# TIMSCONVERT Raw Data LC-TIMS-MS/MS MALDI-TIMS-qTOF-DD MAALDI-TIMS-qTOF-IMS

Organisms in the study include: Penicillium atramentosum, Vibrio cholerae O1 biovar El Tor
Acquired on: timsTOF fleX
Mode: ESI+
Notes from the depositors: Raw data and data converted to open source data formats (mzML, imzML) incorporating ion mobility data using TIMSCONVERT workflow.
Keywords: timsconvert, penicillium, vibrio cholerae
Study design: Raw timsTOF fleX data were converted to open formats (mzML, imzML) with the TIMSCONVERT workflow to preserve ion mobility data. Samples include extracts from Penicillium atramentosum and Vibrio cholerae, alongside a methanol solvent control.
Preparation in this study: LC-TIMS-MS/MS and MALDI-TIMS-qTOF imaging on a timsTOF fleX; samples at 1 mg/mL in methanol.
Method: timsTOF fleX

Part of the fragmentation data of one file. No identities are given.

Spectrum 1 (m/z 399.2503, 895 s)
# m/z	relative abundance
98.9846	249
101.0979	228
120.0456	154
125.0008	169
143.0115	210
146.9846	184
199.0730	548
199.0774	999
299.1595	178
299.1649	397
300.1743	65
399.2561	569

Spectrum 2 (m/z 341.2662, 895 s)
# m/z	relative abundance
97.1022	272
145.1035	193
341.2650	176
341.2679	999
341.2708	299

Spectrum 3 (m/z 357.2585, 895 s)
# m/z	relative abundance
356.1813	67
357.1721	43
357.1781	29
357.2259	98
357.2558	272
357.2588	145
357.2647	999
357.2677	651
357.2707	142
357.3245	29

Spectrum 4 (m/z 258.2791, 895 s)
# m/z	relative abundance
258.2762	265
258.2813	999
258.2839	337
258.2864	466

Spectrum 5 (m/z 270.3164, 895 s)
# m/z	relative abundance
186.2238	13
186.2260	16
270.3166	434
270.3192	999

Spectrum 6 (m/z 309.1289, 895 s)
# m/z	relative abundance
118.0970	117
227.0633	45
242.0029	17
309.1273	125
309.1328	999

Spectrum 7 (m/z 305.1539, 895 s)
# m/z	relative abundance
126.9733	139
237.0164	138
237.0894	18
305.1531	458
305.1559	999

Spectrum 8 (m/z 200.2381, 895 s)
# m/z	relative abundance
116.1440	51
116.1457	105
117.1475	11
117.1493	7
200.2386	968
200.2408	999

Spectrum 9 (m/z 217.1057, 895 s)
# m/z	relative abundance
216.9278	45
217.1070	366
217.1094	999
217.1443	16

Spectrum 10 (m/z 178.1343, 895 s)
# m/z	relative abundance
105.0541	79
106.0689	94
109.0137	144
121.0763	128
133.0742	125
135.0944	142
135.0963	110
151.1112	77
178.1341	459
178.1362	999

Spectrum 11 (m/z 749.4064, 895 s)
# m/z	relative abundance
99.0805	241
99.0821	215
205.1453	185
355.7997	204
368.8994	196
444.3492	235
719.2167	235
722.4200	171
725.4473	263
730.2094	145
730.9910	246
733.4626	327
734.2246	297
747.1829	145
747.5068	157
749.4048	361
749.4091	300
749.4134	999

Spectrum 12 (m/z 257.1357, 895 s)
# m/z	relative abundance
197.1202	237
232.9468	242
257.1347	999
257.1372	863

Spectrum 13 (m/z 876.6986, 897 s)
# m/z	relative abundance
96.9248	34
127.0890	37
200.1849	48
200.2363	242
200.2386	404
200.2408	999
200.2430	460
201.2371	51
201.2416	97
201.2461	88
202.2494	41
217.1047	38
598.5582	36
619.5428	48
876.6999	76

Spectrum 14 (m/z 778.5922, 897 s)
# m/z	relative abundance
100.1135	97
101.0724	324
102.0918	497
102.1301	999
103.0970	55
103.1307	54
118.1245	413
119.1279	46
133.0888	37
133.1034	30
609.3934	51
687.4598	36
776.5893	81
778.5855	43
778.6031	50

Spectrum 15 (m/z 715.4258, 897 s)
# m/z	relative abundance
113.0634	247
401.3397	316
555.4777	287
647.5591	116
648.5648	164
713.5786	291
713.5912	785
713.7770	149
715.4245	999

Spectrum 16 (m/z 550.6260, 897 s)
# m/z	relative abundance
548.6125	29
550.6316	999

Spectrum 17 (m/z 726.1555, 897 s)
# m/z	relative abundance
115.1142	157
133.0852	182
133.0870	204
167.1066	262
191.1294	185
270.2179	262
272.7018	163
401.3112	213
423.8257	262
527.3401	225
609.3348	213
646.4457	278
657.2260	250
699.8458	413
704.1164	351
706.8068	339
709.4645	250
711.4442	280
711.4737	213
723.1762	204
723.9669	290
724.5027	999
724.5112	247
726.1455	256
726.1497	265
726.1540	278
726.1583	237
726.1625	462

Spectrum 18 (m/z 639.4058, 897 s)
# m/z	relative abundance
407.2975	136
471.3736	245
487.3507	165
576.2419	185
637.3893	237
637.4052	233
639.4096	999

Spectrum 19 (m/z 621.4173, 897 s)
# m/z	relative abundance
121.0658	122
133.0870	217
169.0878	99
521.1097	126
539.2587	30
546.2868	103
603.4200	120
604.4142	89
619.4445	460
621.4164	999

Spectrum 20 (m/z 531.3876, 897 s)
# m/z	relative abundance
99.1183	316
115.0786	233
133.0925	99
149.0977	182
277.2219	316
309.1912	166
321.2493	186
359.2119	197
403.2445	221
403.2477	201
515.3503	103
515.3611	474
515.3647	280
529.3561	209
531.3832	999
531.3868	521
531.3904	434

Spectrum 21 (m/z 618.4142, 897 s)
# m/z	relative abundance
101.0597	403
270.2231	197
292.9547	456
309.2245	296
321.2550	228
359.2658	190
494.0999	87
564.3959	315
594.6982	46
603.6335	365
610.7634	338
611.3141	80
616.4001	551
616.4119	251
616.4354	999
616.6630	414
616.6669	368
616.9102	589
618.4144	433
618.4183	122

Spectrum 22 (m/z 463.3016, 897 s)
# m/z	relative abundance
199.0930	83
385.3037	129
463.3012	391
463.3046	999
463.3080	341

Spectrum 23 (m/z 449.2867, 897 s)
# m/z	relative abundance
115.0769	184
173.1289	95
298.2472	61
335.1186	106
336.1203	81
407.2401	28
449.2829	308
449.2896	999

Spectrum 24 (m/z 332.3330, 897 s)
# m/z	relative abundance
119.0848	30
119.0866	222
240.2680	52
240.2705	49
332.3300	291
332.3329	999
332.3357	774

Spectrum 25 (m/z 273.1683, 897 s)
# m/z	relative abundance
231.0838	8
273.1665	151
273.1691	999
273.1717	554

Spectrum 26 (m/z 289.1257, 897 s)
# m/z	relative abundance
288.1144	204
289.1238	845
289.1319	999
289.1400	160
289.1615	66

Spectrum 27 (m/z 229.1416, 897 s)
# m/z	relative abundance
229.1445	999
229.1468	212

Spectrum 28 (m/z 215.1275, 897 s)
# m/z	relative abundance
128.0618	105
215.1254	324
215.1277	733
215.1301	999

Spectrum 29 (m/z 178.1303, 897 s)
# m/z	relative abundance
108.0638	376
108.0819	999
108.0852	897
121.0589	694
123.0930	723
135.0907	912

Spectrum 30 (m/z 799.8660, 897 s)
# m/z	relative abundance
115.0769	654
115.1091	274
115.1125	518
115.1142	999
116.1167	668
117.0911	639
117.0928	364
133.0907	785
173.1539	534
173.1560	951
173.1581	300
231.1991	372
301.2184	391
317.7665	270
330.2475	308
385.8064	270
796.0154	413
797.5410	270
797.8757	282
797.8802	312
798.2105	331
798.2150	609
798.2328	282
799.8633	473
799.8767	684

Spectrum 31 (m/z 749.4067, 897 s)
# m/z	relative abundance
95.0869	352
103.0761	338
145.1035	304
147.1073	314
228.1695	343
372.3523	338
688.4836	405
696.4303	517
724.4517	362
727.1550	381
730.4827	309
730.7261	719
746.8589	526
747.7013	459
747.8223	652
749.3961	574
749.4005	357
749.4091	999
749.4134	960
749.4177	376

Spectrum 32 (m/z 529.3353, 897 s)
# m/z	relative abundance
99.0459	340
185.1214	194
341.1628	185
410.0960	108
463.0734	95
527.3873	379
527.4019	293
529.3343	999
529.3416	603

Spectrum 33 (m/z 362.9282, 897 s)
# m/z	relative abundance
288.2405	999
297.1049	104
302.2368	437
361.2814	437

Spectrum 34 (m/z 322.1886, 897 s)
# m/z	relative abundance
97.0695	261
104.0491	134
109.0682	271
115.0379	211
121.0536	339
121.0589	339
136.0770	419
136.0789	748
136.0807	208
137.0854	748
145.0845	228
145.0883	271
145.0902	201
150.0970	161
158.0980	161
160.1132	490
160.1152	386
160.1172	674
160.1232	181
165.0720	137
167.0841	205
181.0906	215
196.1120	231
196.1142	144
196.1385	292
322.1875	154
322.1903	205
322.1932	999

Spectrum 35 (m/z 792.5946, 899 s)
# m/z	relative abundance
97.1022	92
101.0613	127
116.1099	62
118.1228	105
118.1245	344
118.1297	78
119.1279	67
121.1006	54
128.1459	161
128.1476	74
129.0885	54
129.1047	66
129.1478	95
130.0887	66
130.1591	555
130.1609	999
130.1627	219
130.1645	225
200.2408	65
396.3187	83
462.3595	67
482.3957	54
520.3741	95
578.4176	63
604.4725	91
790.5898	88
790.6298	66
792.5994	69

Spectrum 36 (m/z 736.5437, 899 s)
# m/z	relative abundance
97.0664	275
99.1199	281
116.1440	505
621.5543	399
678.4817	118
734.5801	438
734.7599	393
736.5472	999

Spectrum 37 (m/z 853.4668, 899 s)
# m/z	relative abundance
99.0459	168
99.0805	196
100.1151	244
128.0439	251
133.0742	277
133.0888	258
143.1079	220
147.1015	220
207.1533	178
225.1267	218
295.1877	192
491.3428	189
829.2137	189
833.5607	185
835.2953	182
847.9207	166
848.2429	187
849.5413	275
850.5364	189
850.9052	185
851.2094	159
851.2556	194
851.9103	258
853.4608	263
853.4655	490
853.4700	627
853.4747	350
853.4793	999

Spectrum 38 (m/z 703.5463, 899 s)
# m/z	relative abundance
95.0869	351
364.2853	392
505.3617	237
537.4913	119
633.5093	301
633.5173	182
634.5996	214
636.4959	265
637.4730	114
699.4529	100
700.4647	169
701.4060	292
701.4102	999
701.4185	205
701.4562	278
701.4688	146
701.5316	310
701.5399	283
701.5776	370
701.6487	132
703.5378	347
703.5421	702
703.5463	452
703.5504	702
703.5546	730

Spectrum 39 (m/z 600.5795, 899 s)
# m/z	relative abundance
270.2569	193
559.2943	27
584.5336	137
598.5582	30
600.5818	999

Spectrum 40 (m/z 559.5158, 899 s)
# m/z	relative abundance
558.2595	36
559.3055	35
559.4550	21
559.5185	999
559.6680	14
559.8699	14

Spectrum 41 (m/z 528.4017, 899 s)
# m/z	relative abundance
130.1248	30
130.1591	483
130.1609	999
130.1627	821
130.1645	442
131.1634	43
131.1652	84
131.1670	33
233.1953	76
316.2978	40
431.1837	49
526.4333	67

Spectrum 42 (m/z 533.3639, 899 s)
# m/z	relative abundance
247.0563	29
331.1643	38
380.8777	35
531.3795	51
533.3704	999

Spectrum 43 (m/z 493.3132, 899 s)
# m/z	relative abundance
171.0662	94
291.1992	119
491.3498	87
493.3099	446
493.3134	825
493.3169	999
493.3204	270

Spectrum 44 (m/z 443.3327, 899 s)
# m/z	relative abundance
115.0752	281
284.1743	309
299.1622	400
299.1676	385
300.1661	295
395.1115	129
399.2466	48
399.2530	114
399.2561	214
399.2592	157
443.3338	999
443.3371	766

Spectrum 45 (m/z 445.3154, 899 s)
# m/z	relative abundance
102.0934	50
271.1981	37
273.2057	35
443.2606	27
445.3124	307
445.3157	999
445.3191	728

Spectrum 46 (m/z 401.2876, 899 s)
# m/z	relative abundance
130.1609	153
300.1606	103
335.1244	66
363.0166	32
367.2864	91
401.2827	467
401.2858	162
401.2890	615
401.2922	999

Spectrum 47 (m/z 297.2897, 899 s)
# m/z	relative abundance
116.1167	35
125.1369	104
186.2238	169
187.2258	287
256.2663	228
280.2665	259
297.2901	235
297.2928	999

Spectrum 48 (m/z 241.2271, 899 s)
# m/z	relative abundance
97.1038	548
110.1204	89
158.1934	637
198.2244	999
241.2292	532
